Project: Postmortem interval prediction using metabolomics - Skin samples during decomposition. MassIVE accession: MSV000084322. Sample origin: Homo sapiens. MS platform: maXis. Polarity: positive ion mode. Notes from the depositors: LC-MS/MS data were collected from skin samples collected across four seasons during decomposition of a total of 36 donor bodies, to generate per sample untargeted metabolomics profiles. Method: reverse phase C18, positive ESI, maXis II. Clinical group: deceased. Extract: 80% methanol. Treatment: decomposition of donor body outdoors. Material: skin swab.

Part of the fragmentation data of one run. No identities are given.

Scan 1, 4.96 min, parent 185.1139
Mz 106.0733 Int 98
Mz 160.9634 Int 73
Mz 185.1135 Int 1000

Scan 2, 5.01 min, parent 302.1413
Mz 91.0577 Int 508
Mz 129.0942 Int 492
Mz 145.0857 Int 590
Mz 149.0590 Int 533
Mz 150.0622 Int 1000
Mz 153.0849 Int 467
Mz 163.0763 Int 697
Mz 186.1400 Int 615
Mz 207.1283 Int 459
Mz 283.1882 Int 524

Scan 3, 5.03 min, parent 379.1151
Mz 99.0778 Int 32
Mz 123.1170 Int 45
Mz 167.1051 Int 33
Mz 179.0971 Int 34
Mz 181.1374 Int 35
Mz 182.0921 Int 35
Mz 313.2002 Int 42
Mz 361.2984 Int 41
Mz 377.2340 Int 37
Mz 379.1156 Int 1000

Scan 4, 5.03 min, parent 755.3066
Mz 259.1175 Int 88
Mz 335.1798 Int 129
Mz 361.2161 Int 89
Mz 365.1286 Int 89
Mz 395.1754 Int 115
Mz 443.2465 Int 95
Mz 635.2586 Int 143
Mz 695.2919 Int 289
Mz 696.2719 Int 132
Mz 755.3042 Int 1000

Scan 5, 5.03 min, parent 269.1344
Mz 95.0863 Int 82
Mz 97.0304 Int 128
Mz 149.1310 Int 89
Mz 177.1292 Int 111
Mz 205.1407 Int 103
Mz 251.1463 Int 135
Mz 251.2109 Int 106
Mz 267.1068 Int 155
Mz 267.1647 Int 143
Mz 269.1349 Int 1000

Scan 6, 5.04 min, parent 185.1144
Mz 114.0808 Int 99
Mz 185.1132 Int 1000

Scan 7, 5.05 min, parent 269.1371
Mz 111.1142 Int 73
Mz 209.1210 Int 76
Mz 229.2188 Int 88
Mz 233.1867 Int 88
Mz 240.1968 Int 81
Mz 249.1453 Int 69
Mz 251.1730 Int 66
Mz 252.1707 Int 94
Mz 267.0857 Int 62
Mz 269.1363 Int 1000

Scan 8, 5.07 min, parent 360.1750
Mz 105.0342 Int 154
Mz 121.1064 Int 74
Mz 123.0909 Int 67
Mz 163.0755 Int 1000
Mz 164.0751 Int 163
Mz 173.1156 Int 67
Mz 179.0786 Int 101
Mz 195.0880 Int 133
Mz 273.1161 Int 73
Mz 341.2093 Int 81

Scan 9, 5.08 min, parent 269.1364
Mz 95.0904 Int 284
Mz 97.0603 Int 284
Mz 110.0992 Int 347
Mz 116.1087 Int 243
Mz 151.1453 Int 266
Mz 233.1919 Int 230
Mz 251.1989 Int 248
Mz 251.2309 Int 252
Mz 267.1513 Int 1000
Mz 267.2005 Int 604

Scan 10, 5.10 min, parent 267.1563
Mz 125.1225 Int 27
Mz 131.9811 Int 22
Mz 201.1702 Int 25
Mz 209.0954 Int 22
Mz 233.1799 Int 21
Mz 249.1108 Int 14
Mz 249.1788 Int 24
Mz 250.1478 Int 25
Mz 265.1426 Int 31
Mz 267.1553 Int 1000

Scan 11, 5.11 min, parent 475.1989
Mz 117.0921 Int 295
Mz 149.0577 Int 555
Mz 163.0773 Int 1000
Mz 193.0851 Int 639
Mz 233.0773 Int 917
Mz 237.0732 Int 385
Mz 263.1226 Int 268
Mz 341.0963 Int 214
Mz 355.1783 Int 229
Mz 475.2030 Int 800

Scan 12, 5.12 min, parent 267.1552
Mz 93.0681 Int 58
Mz 109.0669 Int 43
Mz 152.1122 Int 40
Mz 160.1265 Int 43
Mz 219.1630 Int 51
Mz 249.1421 Int 51
Mz 249.1941 Int 61
Mz 264.0819 Int 43
Mz 265.2722 Int 39
Mz 267.1551 Int 1000

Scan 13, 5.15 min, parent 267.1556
Mz 138.1306 Int 74
Mz 151.0282 Int 55
Mz 152.0350 Int 68
Mz 165.1244 Int 73
Mz 222.1834 Int 77
Mz 223.1802 Int 91
Mz 249.1558 Int 52
Mz 251.1967 Int 155
Mz 260.1129 Int 85
Mz 267.1557 Int 1000

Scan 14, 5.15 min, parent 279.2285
Mz 91.0589 Int 1000
Mz 109.1063 Int 740
Mz 123.1200 Int 852
Mz 127.1138 Int 778
Mz 139.1082 Int 765
Mz 160.1196 Int 901
Mz 166.0929 Int 642
Mz 173.1349 Int 765
Mz 213.1528 Int 765
Mz 219.1996 Int 716

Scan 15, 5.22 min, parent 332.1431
Mz 105.0333 Int 187
Mz 149.0597 Int 1000
Mz 150.0580 Int 105
Mz 173.1201 Int 160
Mz 259.1974 Int 89
Mz 277.1715 Int 120
Mz 277.2148 Int 350
Mz 278.2124 Int 154
Mz 295.2244 Int 440
Mz 330.2669 Int 107

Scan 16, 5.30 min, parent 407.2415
Mz 102.0563 Int 560
Mz 130.0461 Int 404
Mz 148.0640 Int 1000
Mz 149.0616 Int 428
Mz 195.1332 Int 452
Mz 261.2112 Int 512
Mz 262.2183 Int 416
Mz 267.2187 Int 488
Mz 365.1363 Int 404
Mz 391.2837 Int 542

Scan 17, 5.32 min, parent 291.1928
Mz 83.0832 Int 168
Mz 99.0824 Int 242
Mz 176.1240 Int 166
Mz 177.0957 Int 160
Mz 177.1222 Int 148
Mz 193.1162 Int 514
Mz 212.2086 Int 146
Mz 233.1145 Int 158
Mz 273.1856 Int 224
Mz 291.1916 Int 1000

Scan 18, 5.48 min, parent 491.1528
Mz 105.0325 Int 368
Mz 149.0580 Int 729
Mz 160.9868 Int 153
Mz 267.0498 Int 180
Mz 285.0648 Int 166
Mz 334.0940 Int 1000
Mz 371.0792 Int 392
Mz 389.0904 Int 312
Mz 475.0963 Int 251
Mz 476.1140 Int 159

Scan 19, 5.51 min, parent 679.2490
Mz 207.0966 Int 21
Mz 337.1037 Int 627
Mz 338.1089 Int 91
Mz 339.1115 Int 19
Mz 365.0432 Int 30
Mz 365.1351 Int 1000
Mz 365.2212 Int 27
Mz 366.1370 Int 205
Mz 367.1363 Int 36
Mz 367.2249 Int 25

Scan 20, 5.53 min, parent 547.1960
Mz 130.0537 Int 15
Mz 232.9940 Int 14
Mz 233.0767 Int 160
Mz 279.1924 Int 15
Mz 337.0229 Int 29
Mz 337.1036 Int 1000
Mz 338.1063 Int 181
Mz 339.1135 Int 41
Mz 545.1805 Int 27
Mz 545.3121 Int 167

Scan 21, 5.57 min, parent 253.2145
Mz 93.0696 Int 268
Mz 97.1042 Int 356
Mz 125.1299 Int 340
Mz 161.1318 Int 308
Mz 175.1434 Int 260
Mz 179.1479 Int 504
Mz 217.1700 Int 312
Mz 217.1982 Int 868
Mz 235.2002 Int 1000
Mz 253.2107 Int 544

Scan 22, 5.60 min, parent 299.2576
Mz 95.0854 Int 582
Mz 97.1019 Int 1000
Mz 153.1261 Int 609
Mz 179.1425 Int 609
Mz 183.0984 Int 700
Mz 253.2486 Int 937
Mz 257.2581 Int 627
Mz 279.2205 Int 664
Mz 281.2298 Int 591
Mz 281.2502 Int 791

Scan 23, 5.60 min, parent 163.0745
Mz 89.0565 Int 626
Mz 105.0306 Int 1000
Mz 107.0712 Int 224

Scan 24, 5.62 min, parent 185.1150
Mz 127.1518 Int 75
Mz 164.1124 Int 68
Mz 167.0740 Int 75
Mz 179.0944 Int 60
Mz 180.0142 Int 106
Mz 185.1134 Int 1000

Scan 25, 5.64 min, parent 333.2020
Mz 105.0349 Int 65
Mz 148.9895 Int 21
Mz 149.0588 Int 1000
Mz 150.0652 Int 172
Mz 269.0940 Int 20
Mz 280.2385 Int 29
Mz 315.1186 Int 28
Mz 315.1624 Int 27
Mz 316.1213 Int 19
Mz 333.2009 Int 919

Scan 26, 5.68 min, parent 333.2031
Mz 105.0296 Int 42
Mz 106.0415 Int 15
Mz 149.0604 Int 998
Mz 150.0616 Int 73
Mz 151.0971 Int 16
Mz 195.1233 Int 16
Mz 261.2282 Int 17
Mz 280.2487 Int 17
Mz 315.1139 Int 46
Mz 333.2018 Int 1000

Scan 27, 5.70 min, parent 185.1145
Mz 126.9521 Int 30
Mz 167.0823 Int 25
Mz 185.1150 Int 1000

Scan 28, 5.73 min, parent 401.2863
Mz 207.1666 Int 22
Mz 263.0600 Int 20
Mz 271.0810 Int 33
Mz 327.1954 Int 18
Mz 345.1122 Int 19
Mz 345.1489 Int 37
Mz 353.1058 Int 28
Mz 382.2748 Int 25
Mz 399.2997 Int 34
Mz 401.2859 Int 1000

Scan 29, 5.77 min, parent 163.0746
Mz 105.0328 Int 401
Mz 105.9215 Int 14
Mz 163.0729 Int 1000

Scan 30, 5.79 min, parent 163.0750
Mz 101.0879 Int 91
Mz 105.0342 Int 410
Mz 107.0574 Int 96
Mz 107.0771 Int 74
Mz 163.0783 Int 1000

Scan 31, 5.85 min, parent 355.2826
Mz 123.1174 Int 365
Mz 148.0597 Int 252
Mz 161.1175 Int 185
Mz 169.0926 Int 185
Mz 221.1518 Int 188
Mz 245.2171 Int 357
Mz 263.1925 Int 188
Mz 263.2344 Int 389
Mz 305.2444 Int 231
Mz 355.2798 Int 1000

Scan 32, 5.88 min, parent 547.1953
Mz 225.1118 Int 43
Mz 233.0742 Int 137
Mz 261.1109 Int 89
Mz 319.2283 Int 41
Mz 337.1043 Int 1000
Mz 338.0534 Int 42
Mz 338.1049 Int 227
Mz 339.1255 Int 44
Mz 545.3566 Int 89
Mz 545.4739 Int 68

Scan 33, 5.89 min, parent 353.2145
Mz 107.0858 Int 134
Mz 161.1377 Int 103
Mz 245.2204 Int 132
Mz 279.2292 Int 154
Mz 305.2137 Int 185
Mz 305.2471 Int 490
Mz 351.1066 Int 104
Mz 351.1349 Int 90
Mz 351.1942 Int 98
Mz 353.2137 Int 1000

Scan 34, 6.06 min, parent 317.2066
Mz 105.0108 Int 33
Mz 105.0329 Int 43
Mz 125.1396 Int 43
Mz 148.9988 Int 27
Mz 149.0600 Int 821
Mz 150.0574 Int 204
Mz 151.0627 Int 94
Mz 181.1171 Int 27
Mz 257.1714 Int 28
Mz 317.2060 Int 1000

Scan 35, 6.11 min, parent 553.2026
Mz 133.0922 Int 70
Mz 149.0608 Int 81
Mz 177.1049 Int 51
Mz 193.0860 Int 43
Mz 227.1316 Int 29
Mz 261.1088 Int 31
Mz 333.0872 Int 103
Mz 431.1625 Int 62
Mz 432.1655 Int 36
Mz 553.2009 Int 1000

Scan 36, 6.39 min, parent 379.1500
Mz 85.0901 Int 56
Mz 102.0560 Int 55
Mz 261.1142 Int 73
Mz 261.1992 Int 50
Mz 277.1541 Int 79
Mz 293.1755 Int 52
Mz 319.2135 Int 48
Mz 371.1595 Int 47
Mz 377.3083 Int 93
Mz 379.1471 Int 1000

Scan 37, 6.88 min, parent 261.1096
Mz 260.0972 Int 65
Mz 261.0668 Int 130
Mz 261.1093 Int 1000
Mz 261.2247 Int 14

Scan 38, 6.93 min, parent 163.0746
Mz 105.0337 Int 174
Mz 163.0751 Int 1000

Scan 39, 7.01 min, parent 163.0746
Mz 105.0267 Int 299
Mz 163.0746 Int 1000

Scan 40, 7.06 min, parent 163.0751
Mz 105.0314 Int 1000
Mz 107.0253 Int 199

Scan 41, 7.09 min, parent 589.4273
Mz 224.1094 Int 60
Mz 233.0827 Int 66
Mz 277.2227 Int 66
Mz 365.1314 Int 47
Mz 571.4128 Int 66
Mz 581.3368 Int 65
Mz 587.3276 Int 48
Mz 587.3680 Int 148
Mz 587.4079 Int 62
Mz 589.4300 Int 1000

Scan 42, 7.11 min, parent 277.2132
Mz 91.0590 Int 84
Mz 135.1192 Int 86
Mz 137.1249 Int 65
Mz 153.1066 Int 68
Mz 188.1473 Int 78
Mz 199.1492 Int 79
Mz 219.1011 Int 67
Mz 235.0871 Int 64
Mz 243.2087 Int 71
Mz 277.2108 Int 1000

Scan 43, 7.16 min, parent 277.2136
Mz 96.0894 Int 183
Mz 133.0685 Int 167
Mz 153.1182 Int 167
Mz 165.1710 Int 89
Mz 173.1378 Int 121
Mz 205.0943 Int 100
Mz 240.1921 Int 148
Mz 243.1521 Int 135
Mz 260.1946 Int 124
Mz 277.2111 Int 1000

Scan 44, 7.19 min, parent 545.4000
Mz 177.1152 Int 43
Mz 233.0774 Int 138
Mz 265.0829 Int 44
Mz 265.1083 Int 59
Mz 319.1854 Int 46
Mz 337.0387 Int 59
Mz 337.0634 Int 100
Mz 337.1042 Int 583
Mz 338.1052 Int 108
Mz 545.4036 Int 1000

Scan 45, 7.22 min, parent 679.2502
Mz 233.1626 Int 26
Mz 337.1066 Int 622
Mz 338.1084 Int 181
Mz 339.1057 Int 40
Mz 365.1347 Int 1000
Mz 366.1396 Int 332
Mz 367.1391 Int 48
Mz 438.2738 Int 23
Mz 677.2550 Int 23
Mz 677.4818 Int 158

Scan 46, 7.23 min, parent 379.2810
Mz 100.0372 Int 142
Mz 125.0961 Int 150
Mz 195.1309 Int 119
Mz 306.2942 Int 113
Mz 317.2920 Int 128
Mz 337.1736 Int 113
Mz 344.1416 Int 148
Mz 377.1837 Int 115
Mz 377.2739 Int 144
Mz 379.2773 Int 1000

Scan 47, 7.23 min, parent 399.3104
Mz 91.0571 Int 55
Mz 157.0914 Int 57
Mz 167.1056 Int 54
Mz 169.1110 Int 59
Mz 241.2023 Int 72
Mz 353.3014 Int 58
Mz 379.3206 Int 65
Mz 397.2427 Int 56
Mz 397.3333 Int 81
Mz 399.3100 Int 1000

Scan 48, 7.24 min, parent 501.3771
Mz 121.0577 Int 111
Mz 133.0930 Int 142
Mz 213.1012 Int 111
Mz 261.1055 Int 244
Mz 263.1166 Int 122
Mz 317.1714 Int 148
Mz 399.0487 Int 140
Mz 467.3522 Int 151
Mz 499.2958 Int 264
Mz 499.3735 Int 1000

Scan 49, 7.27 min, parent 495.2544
Mz 101.0557 Int 70
Mz 102.0650 Int 65
Mz 177.1146 Int 60
Mz 383.1355 Int 68
Mz 439.1523 Int 61
Mz 439.2039 Int 70
Mz 493.2854 Int 78
Mz 493.3163 Int 247
Mz 493.3516 Int 119
Mz 495.2522 Int 1000

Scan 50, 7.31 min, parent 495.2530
Mz 160.0783 Int 114
Mz 317.1639 Int 118
Mz 329.0830 Int 153
Mz 365.1959 Int 404
Mz 373.2139 Int 177
Mz 385.1121 Int 149
Mz 441.2078 Int 542
Mz 479.3994 Int 147
Mz 493.3377 Int 206
Mz 495.2502 Int 1000

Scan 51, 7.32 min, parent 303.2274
Mz 88.9946 Int 100
Mz 89.0245 Int 100
Mz 145.0839 Int 634
Mz 173.0777 Int 139
Mz 174.8079 Int 63
Mz 247.1451 Int 163
Mz 259.2305 Int 97
Mz 301.0327 Int 160
Mz 303.2246 Int 1000

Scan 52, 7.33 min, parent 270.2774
Mz 116.1129 Int 947
Mz 177.1249 Int 1000
Mz 211.2054 Int 375
Mz 229.1958 Int 696

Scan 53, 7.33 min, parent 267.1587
Mz 95.0873 Int 877
Mz 97.0595 Int 632
Mz 108.0903 Int 579
Mz 193.1308 Int 596
Mz 247.2385 Int 736
Mz 248.1859 Int 772
Mz 249.1392 Int 1000
Mz 265.1962 Int 579

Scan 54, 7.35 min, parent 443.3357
Mz 85.0983 Int 114
Mz 208.1617 Int 99
Mz 233.0822 Int 139
Mz 279.2165 Int 114
Mz 315.0916 Int 211
Mz 316.0965 Int 117
Mz 441.2300 Int 129
Mz 441.3186 Int 155
Mz 441.3765 Int 138
Mz 443.3329 Int 1000

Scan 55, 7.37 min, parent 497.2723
Mz 227.1261 Int 110
Mz 245.1349 Int 86
Mz 261.1138 Int 79
Mz 277.2173 Int 52
Mz 311.2674 Int 66
Mz 385.1536 Int 60
Mz 441.2111 Int 214
Mz 481.3517 Int 139
Mz 494.3198 Int 70
Mz 497.2704 Int 1000

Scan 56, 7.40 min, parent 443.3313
Mz 165.1558 Int 96
Mz 187.1438 Int 88
Mz 233.0850 Int 119
Mz 259.0337 Int 96
Mz 263.2506 Int 92
Mz 270.2389 Int 100
Mz 425.3690 Int 104
Mz 441.3314 Int 253
Mz 441.3704 Int 94
Mz 443.3336 Int 1000

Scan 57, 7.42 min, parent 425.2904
Mz 145.1115 Int 92
Mz 163.1194 Int 92
Mz 180.9952 Int 177
Mz 201.1729 Int 186
Mz 246.1590 Int 96
Mz 338.1035 Int 106
Mz 367.1462 Int 92
Mz 379.3212 Int 102
Mz 381.1696 Int 84
Mz 425.2904 Int 1000

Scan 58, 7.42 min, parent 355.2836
Mz 84.0508 Int 463
Mz 96.0186 Int 404
Mz 96.0881 Int 358
Mz 121.1052 Int 457
Mz 131.0694 Int 364
Mz 247.2381 Int 635
Mz 261.2299 Int 364
Mz 313.2627 Int 463
Mz 331.3025 Int 1000
Mz 353.2592 Int 391

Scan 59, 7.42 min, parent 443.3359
Mz 127.1108 Int 78
Mz 127.1508 Int 77
Mz 161.1158 Int 69
Mz 177.1463 Int 86
Mz 178.0945 Int 88
Mz 179.1443 Int 81
Mz 207.1048 Int 83
Mz 233.0743 Int 139
Mz 441.3192 Int 275
Mz 443.3342 Int 1000

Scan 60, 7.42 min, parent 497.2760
Mz 85.1014 Int 114
Mz 189.1007 Int 114
Mz 189.1226 Int 142
Mz 227.0868 Int 116
Mz 234.0965 Int 145
Mz 295.2331 Int 191
Mz 482.3797 Int 127
Mz 495.2859 Int 228
Mz 495.3605 Int 256
Mz 497.2708 Int 1000
